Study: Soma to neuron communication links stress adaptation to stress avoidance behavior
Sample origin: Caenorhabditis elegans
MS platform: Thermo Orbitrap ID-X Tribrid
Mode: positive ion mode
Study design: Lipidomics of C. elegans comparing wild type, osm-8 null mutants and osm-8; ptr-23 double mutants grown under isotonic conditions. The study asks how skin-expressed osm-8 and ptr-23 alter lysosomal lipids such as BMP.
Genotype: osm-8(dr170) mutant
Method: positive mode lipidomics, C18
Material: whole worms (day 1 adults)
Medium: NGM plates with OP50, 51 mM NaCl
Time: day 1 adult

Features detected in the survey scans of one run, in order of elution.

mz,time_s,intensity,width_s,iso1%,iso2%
306.191,701,2.9e5,26,-,-
392.264,701,2.8e5,23,-,-
432.295,701,2.5e5,27,23,-
290.196,701,2.1e5,24,-,-
478.301,701,1.9e5,23,-,-
422.275,701,1.9e5,21,-,-
792.574,701,1.7e5,21,-,-
378.248,701,1.4e5,24,-,-
424.254,701,1.3e5,20,-,-
366.248,701,1.2e5,21,-,-
482.296,701,1.1e5,12,-,-
410.275,701,1.1e5,20,-,-
750.543,701,1.1e5,9,-,-
332.207,702,3.0e5,24,-,-
464.285,702,2.8e5,23,23,-
788.519,702,1.9e5,8,-,-
450.306,702,1.7e5,21,-,-
368.228,702,1.2e5,9,-,-
492.316,702,1.2e5,41,-,-
794.533,702,1.1e5,9,-,-
822.568,702,9.9e4,11,-,-
818.566,704,7.8e5,9,47,-
690.507,704,4.2e5,9,50,-
720.554,704,1.6e5,8,-,-
644.619,704,1.5e5,6,-,-
800.520,704,1.4e5,6,-,-
744.554,704,1.2e5,11,-,-
269.139,704,1.2e5,78,-,-
854.638,705,5.7e5,6,44,-
658.598,705,5.2e5,9,41,-
469.498,705,4.8e5,6,36,-
770.569,705,3.8e5,11,52,-
616.587,705,2.7e5,8,35,-
433.477,705,2.6e5,8,-,-
671.593,705,1.8e5,6,-,-
599.561,705,1.5e5,8,-,-
856.582,705,1.3e5,6,-,-
892.653,705,1.3e5,6,-,-
547.399,707,2.9e5,8,37,-
732.554,707,1.8e5,11,45,-
